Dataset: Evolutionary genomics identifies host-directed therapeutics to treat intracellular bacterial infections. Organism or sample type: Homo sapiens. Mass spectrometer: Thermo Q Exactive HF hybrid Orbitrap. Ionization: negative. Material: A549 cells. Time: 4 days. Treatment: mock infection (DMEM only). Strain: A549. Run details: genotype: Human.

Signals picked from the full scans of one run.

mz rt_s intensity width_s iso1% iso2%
68.2611 574 2.2e5 3 - -
145.0981 574 1.9e5 3 - -
392.9969 574 1.5e5 3 - -
372.9630 574 1.5e5 2 - -
190.9699 574 1.1e5 4 - -
490.9742 574 1.0e5 2 - -
547.0837 575 1.1e6 3 17 6
533.0679 575 3.8e5 3 15 -
195.0509 575 2.7e5 12 - -
274.1043 575 1.9e5 3 - -
341.0254 575 1.6e5 3 - -
420.0216 575 1.5e5 5 - -
554.0812 575 1.3e5 2 - -
413.9663 575 1.2e5 3 - -
89.0244 575 1.1e6 8 - -
96.9515 575 4.2e5 4 - -
441.0205 575 2.7e5 3 - -
90.9872 575 2.7e5 5 - -
334.1257 575 1.1e5 3 - -
784.1507 576 1.2e6 3 38 8
370.9787 576 5.6e5 6 7 -
225.0992 576 2.9e5 3 - -
663.0487 576 1.7e5 2 - -
345.0340 577 2.3e5 2 - -
364.0820 577 2.0e5 3 - -
229.0464 577 2.0e5 3 - -
237.8975 577 1.6e5 5 - -
254.9912 578 2.7e5 2 - -
232.9314 578 8.1e5 15 - -
126.9049 578 7.5e5 9 - -
664.1180 578 7.0e5 3 26 5
754.3601 578 4.6e5 3 78 -
229.9371 578 3.7e5 16 - -
435.1191 578 3.7e5 3 18 -
244.1414 578 2.8e5 3 - -
266.0882 578 1.9e5 2 - -
352.9681 578 1.8e5 4 - -
186.9338 578 1.3e5 14 - -
476.9584 578 1.1e5 7 - -
258.0384 579 1.1e6 3 - -
454.9765 579 7.9e5 5 9 4
518.0684 579 1.6e5 2 - -
515.0205 579 1.2e5 2 - -
429.0208 579 1.0e5 4 - -
187.9417 579 9.9e5 16 - -
779.0827 579 6.3e5 2 20 -
64.7560 579 5.9e5 3 - -
427.0048 579 5.0e5 3 14 -
64.7571 579 4.5e5 3 - -
327.0099 579 4.4e5 5 11 -
233.9299 579 2.0e5 15 - -
377.0127 579 1.3e5 7 - -
617.0294 580 6.8e5 3 13 8
358.9473 580 4.1e5 5 10 16
442.0886 580 3.6e5 4 - -
451.0498 580 2.1e5 3 - -
241.0117 580 1.6e5 4 - -
233.9357 580 1.5e5 14 - -
702.1187 580 1.4e5 3 - -
129.7633 580 1.0e5 3 - -
188.9416 580 9.9e4 8 - -
541.0340 580 2.4e5 3 17 -
437.0607 580 2.1e5 3 - -
288.9870 580 1.8e5 5 - -
362.8754 580 1.1e5 9 22 -
639.0115 580 1.0e5 5 - -
96.9601 581 1.0e5 4 - -
470.0584 581 1.6e5 4 - -
540.0658 581 1.2e5 6 - -
382.5505 582 1.1e6 4 28 -
216.1353 582 5.7e5 3 11 -
766.1089 582 2.1e5 3 28 -
378.9812 582 2.0e5 6 - -
318.0941 582 1.4e5 3 - -
348.0010 582 2.5e5 3 - -
96.9873 582 2.5e5 3 - -
289.0330 582 2.4e5 4 - -
274.1521 582 1.6e5 3 - -
210.0285 582 1.3e6 7 5 -
205.0352 582 1.0e5 14 - -
342.0878 583 1.2e6 3 - -
343.0914 583 5.4e5 3 8 -
111.0087 583 3.0e5 22 - -
292.9233 583 2.2e5 5 - -
209.0302 583 2.0e5 11 17 33
355.0883 584 3.3e5 3 18 -
246.0730 584 2.0e5 3 - -
308.0055 584 1.3e5 4 - -
216.9284 584 1.2e5 4 - -
180.9729 584 1.0e5 4 - -
632.2049 584 5.1e5 3 23 6
61.9882 584 4.5e5 27 - -
195.0509 584 3.0e5 12 7 -
247.0395 584 1.4e5 13 - -
211.0835 584 1.0e5 3 - -
246.1459 585 2.8e5 3 15 -
230.1257 585 2.2e5 6 - -
282.1207 585 1.3e5 3 - -
218.0669 585 2.7e5 9 11 -
540.0535 586 1.0e6 3 17 5
760.0795 586 8.9e5 4 26 8
662.6041 586 3.9e5 2 10 -
711.0913 586 2.8e5 3 54 -
73.5679 586 2.5e5 3 - -
398.1303 586 2.0e5 3 - -
73.5693 586 1.5e5 3 - -
391.1472 586 1.3e5 3 17 -
730.0903 586 1.2e5 3 35 -
78.9590 587 9.1e5 1 - -
134.0471 587 6.7e5 3 5 -
302.1470 588 2.7e5 2 10 -
91.0059 588 2.1e5 3 - -
283.1047 588 2.0e5 2 - -
241.0943 588 2.4e5 2 - -
300.0966 588 1.3e5 3 - -
190.9717 588 1.2e5 17 - -
445.0155 588 5.2e5 4 - -
275.1249 588 2.2e5 3 - -
356.9994 589 9.9e5 4 7 -
358.9474 589 1.2e5 3 - -
327.0099 589 1.1e5 5 - -
78.9590 590 9.8e5 10 - -
136.8630 590 2.1e5 5 - -
372.1177 590 1.9e5 2 - -
260.1363 590 1.4e5 4 - -
191.0669 590 1.2e5 6 - -
216.9284 590 1.1e5 6 - -
132.8678 590 6.2e5 6 - -
134.8651 590 5.0e5 5 - -
713.8460 590 1.7e5 2 53 -
273.1570 590 1.5e5 2 - -
126.9049 590 7.5e5 5 - -
61.9882 590 4.9e5 6 - -
519.0522 590 4.4e5 3 15 4
87.0087 590 3.9e5 77 - -
233.9300 590 1.2e5 7 - -
431.0361 590 1.2e5 2 - -
89.0244 591 1.1e6 11 - -
290.9677 591 5.1e5 4 6 -
96.9880 591 1.6e5 4 - -
292.9235 591 1.0e5 7 - -
221.0601 592 9.5e5 3 8 5
319.0363 592 1.4e5 2 - -
112.9372 592 1.3e6 3 - -
232.1302 592 6.5e5 3 11 -
308.0987 592 2.9e5 7 - -
114.9329 592 1.1e5 2 - -
354.0613 593 5.0e5 2 11 -
560.0807 593 2.1e5 2 19 -
259.1411 593 1.3e5 5 14 -
752.2483 593 1.0e5 2 31 -
269.0891 593 2.3e5 3 - -
288.1313 594 2.2e5 3 11 -
298.9302 594 1.7e5 3 - -
613.1400 594 6.4e5 3 25 5
260.1252 594 3.8e5 5 12 -
621.0380 594 3.2e5 3 20 -
704.0522 594 2.3e5 3 - -
67.3437 595 8.3e5 3 - -
151.5188 595 5.0e5 3 - -
151.5227 595 3.9e5 3 - -
239.0165 595 1.1e5 5 - -
605.8139 595 3.4e5 2 - -
67.4540 595 2.6e5 3 - -
706.0006 595 1.8e5 4 31 32
151.7695 595 1.0e5 3 - -
606.3394 595 3.4e5 2 21 -
633.0346 595 3.2e5 3 61 -
792.0687 595 2.0e5 3 - -
289.1153 595 1.3e5 2 - -
126.9049 596 7.8e5 3 - -
628.0567 596 4.6e5 4 20 8
248.0776 596 3.4e5 4 10 -
377.0128 596 1.5e5 8 - -
726.0344 596 1.2e5 5 23 -
370.9787 597 9.4e5 3 8 -
338.0665 597 1.2e6 2 8 4
282.9622 597 4.1e5 3 - -
195.0509 597 1.2e5 4 - -
279.9080 597 9.7e4 3 - -
126.9049 598 7.9e5 4 - -
78.9590 598 7.0e5 5 - -
132.8678 598 6.2e5 7 - -
91.0189 598 2.4e5 2 - -
190.9697 598 1.2e5 6 - -
540.0543 598 1.0e5 2 - -
136.8630 599 1.8e5 5 - -
345.0068 599 1.2e5 3 - -
266.9581 599 1.2e5 3 - -
288.9871 599 4.3e5 3 7 -
195.9268 599 3.8e5 2 - -
97.9594 599 3.3e5 2 - -
196.8848 599 3.2e5 3 - -
264.9426 599 3.1e5 3 - -
176.9168 599 2.3e5 2 - -
523.9885 599 1.8e5 2 15 -
346.8137 599 1.6e5 2 - -
449.1526 599 1.4e5 2 21 -
633.0046 599 1.3e5 2 - -
216.9094 599 5.1e5 3 - -
319.1624 599 1.8e5 3 - -
164.9475 599 1.3e5 3 - -
237.8881 600 5.5e5 4 - -
134.8651 600 4.6e5 6 - -
191.0694 600 1.3e5 7 - -
216.9186 600 1.3e5 4 - -
96.9517 601 1.3e5 3 - -
296.0380 602 2.2e5 3 - -
190.9724 602 1.0e5 10 - -
370.9790 602 6.8e5 5 8 11
62.7839 602 4.7e5 2 - -
663.0200 602 2.1e5 3 25 -
685.0050 602 1.0e5 4 - -
62.7851 603 4.9e5 3 - -
587.0302 603 4.0e5 3 18 -
592.0080 603 2.6e5 3 32 -
141.2657 603 2.4e5 3 - -
664.9732 603 1.9e5 3 24 28
751.0411 603 1.6e5 3 28 -
62.7841 603 8.9e5 3 - -
621.0380 603 5.8e5 2 23 -
141.2622 603 3.3e5 3 - -
565.2961 603 2.7e5 3 15 -
62.8955 603 1.3e5 3 - -
78.9590 604 5.1e5 3 - -
576.0330 604 2.0e5 2 49 -
356.9893 604 2.0e5 3 - -
402.9950 604 9.0e5 7 11 3
273.0018 604 5.9e5 3 9 -
633.0234 604 2.4e5 3 29 18
91.0201 604 2.2e5 4 - -
275.0175 605 2.2e5 7 - -
90.9879 606 2.3e5 4 - -
536.0692 606 1.3e5 2 - -
96.9602 606 8.6e5 4 - -
588.0755 606 6.8e5 2 20 5
523.0582 606 1.2e5 3 - -
158.9410 606 1.0e5 3 - -
387.1176 607 1.3e5 6 15 -
353.0046 607 9.4e5 3 9 2
61.9882 607 6.1e5 6 - -
652.0472 607 4.4e5 4 16 5
210.9499 607 2.6e5 11 12 15
640.1408 607 1.5e5 2 27 10
505.9779 607 1.0e5 3 - -
272.9590 608 2.8e5 9 - -
226.9660 608 1.1e5 11 - -
160.9760 609 1.1e6 7 - -
159.0141 609 1.2e5 6 - -
177.0339 610 1.3e5 4 - -
111.0086 610 1.0e5 2 - -
633.1133 610 4.7e5 2 39 24
306.0765 610 2.9e5 3 10 -
353.0595 610 2.8e5 3 13 7
67.9060 610 2.5e5 2 - -
709.1223 610 2.0e5 3 23 14
665.0648 610 1.9e5 3 36 27
67.9072 610 1.5e5 2 - -
622.1300 610 1.3e5 2 61 -
126.9049 610 8.3e5 7 - -
114.9886 610 3.3e5 9 - -
241.0595 610 2.0e5 13 - -
159.0165 611 1.1e5 3 - -
89.0245 612 9.8e5 1 - -
810.0439 613 1.0e5 3 45 34
158.9403 613 1.1e5 6 - -
474.0590 614 1.0e5 4 19 -
604.0702 615 2.5e5 3 25 -
406.9638 615 2.3e5 6 21 16
360.9706 615 1.9e5 4 10 -
308.9782 615 1.6e5 4 12 -
111.0087 615 1.7e5 3 - -
370.9786 615 1.2e5 3 - -
84.7476 615 1.1e5 4 - -
369.5899 615 1.0e5 3 38 -
64.3380 616 9.5e5 2 - -
315.9695 616 2.9e5 3 30 14
402.0110 616 2.0e5 11 - -
144.7569 616 3.6e5 2 - -
578.7773 616 3.0e5 2 16 -
144.7606 616 2.7e5 2 - -
579.2913 616 2.2e5 3 22 -
605.9865 616 1.5e5 3 40 -
64.4487 616 1.5e5 2 - -
64.3373 617 8.8e5 1 - -
126.9049 617 8.3e5 4 - -
590.0123 617 3.6e5 3 61 -
442.0172 617 3.3e5 15 12 -
632.9464 617 2.4e5 3 27 20
469.9928 617 1.9e5 4 52 -
529.1078 617 1.7e5 2 35 -
423.0301 617 1.2e5 15 22 -
299.9944 617 8.1e5 3 32 -
600.9969 617 5.1e5 3 30 17
348.9829 617 1.6e5 3 27 -
300.9934 617 1.4e5 3 32 -
356.9850 617 1.0e5 3 41 -
114.9886 618 3.9e5 7 15 15
130.9835 618 4.5e5 16 13 13
272.9590 618 2.9e5 4 26 26
304.9089 619 2.0e5 10 17 -
126.9050 619 8.6e5 1 - -
61.9883 619 5.8e5 8 - -
368.9995 620 1.2e5 4 - -
226.9660 620 1.1e5 11 - -
638.0315 620 2.7e5 4 17 7
126.9050 621 7.9e5 2 - -
78.9590 621 2.9e5 2 - -
529.1081 622 2.5e5 2 41 -
547.9575 622 1.9e5 20 - -
126.9050 624 8.2e5 5 - -
78.9590 624 2.9e5 1 - -
146.9385 624 1.1e6 56 - -
61.9883 625 5.0e5 2 - -
91.0190 626 1.8e5 2 - -
78.9590 627 2.7e5 3 - -
78.9590 628 2.6e5 4 - -
126.9050 628 7.8e5 2 - -
61.9883 628 5.0e5 3 - -
126.9049 629 7.2e5 2 - -
126.9050 632 8.0e5 1 - -
61.9883 632 5.2e5 2 - -
146.9386 633 1.2e6 9 - -
604.9061 633 5.1e5 21 17 6
558.8998 633 2.3e5 20 15 -
576.9111 633 2.3e5 27 18 -
301.9492 634 1.3e5 24 - -
505.9887 634 1.1e5 23 15 -
78.9590 634 2.4e5 1 - -
87.0088 635 3.0e5 7 - -
126.9050 635 8.0e5 2 - -
78.9590 635 2.3e5 1 - -
61.9882 637 5.2e5 4 - -
126.9049 637 7.7e5 2 - -
581.8788 637 2.2e5 17 - -
290.4356 638 3.2e5 17 7 -
535.8727 639 1.2e5 17 18 -
320.8864 639 1.0e5 31 - -
91.0059 640 1.4e5 3 - -
90.9875 640 2.1e5 3 - -
126.9050 641 8.0e5 3 - -
61.9883 641 5.1e5 3 - -
78.9590 641 2.3e5 7 - -
87.0088 642 3.1e5 2 - -
102.9487 642 2.5e5 8 - -
126.9050 644 8.2e5 4 - -
87.0088 644 3.2e5 2 - -
575.6304 645 2.3e5 3 51 -
597.1516 647 2.5e5 3 42 -
61.9883 647 5.3e5 1 - -
87.0088 647 3.1e5 4 - -
401.9171 647 1.8e5 7 41 -
400.4182 647 1.0e5 6 - -
401.4158 647 7.9e5 7 9 -
78.9590 649 2.4e5 9 - -
91.0196 649 2.1e5 2 - -
126.9050 649 8.4e5 6 - -
61.9883 649 5.3e5 3 - -
61.9883 651 5.5e5 3 - -
389.9021 651 3.7e5 5 11 -
126.9050 653 8.2e5 1 - -
89.0245 653 1.2e6 32 - -
61.9883 653 6.0e5 2 - -
87.0088 653 3.3e5 1 - -
78.9590 653 2.3e5 5 - -
126.9050 654 8.4e5 3 - -
61.9883 656 6.1e5 1 - -
409.4133 656 1.4e5 8 29 -
91.0195 658 2.1e5 2 - -
126.9050 659 7.9e5 2 - -
102.9488 659 3.0e5 6 - -
87.0088 659 3.7e5 5 - -
90.9872 659 2.1e5 2 - -
61.9883 660 6.9e5 4 - -
87.0088 660 3.7e5 2 - -
89.0245 661 1.3e6 12 - -
240.9145 661 1.0e5 4 - -
102.9487 662 3.1e5 2 - -
78.9590 662 2.2e5 4 - -
91.0203 662 1.7e5 1 - -
78.9590 663 1.9e5 1 - -
160.8420 664 7.8e5 1 - -
162.8391 664 7.6e5 1 - -
164.8360 664 2.2e5 1 - -
61.9882 665 7.2e5 1 - -
87.0088 665 3.5e5 4 - -
126.9050 666 8.4e5 4 - -
61.9883 668 7.2e5 2 - -
78.9590 668 2.1e5 6 - -
89.0245 668 1.1e6 2 - -
126.9050 669 8.6e5 1 - -
102.9488 669 3.2e5 11 - -
61.9883 669 7.4e5 1 - -
87.0088 670 3.3e5 3 - -
91.0196 671 2.2e5 4 - -
91.0187 672 1.0e5 2 - -
90.9873 672 2.0e5 3 - -
126.9050 674 8.9e5 3 - -
61.9883 674 8.1e5 4 - -
91.0192 676 1.6e5 1 - -
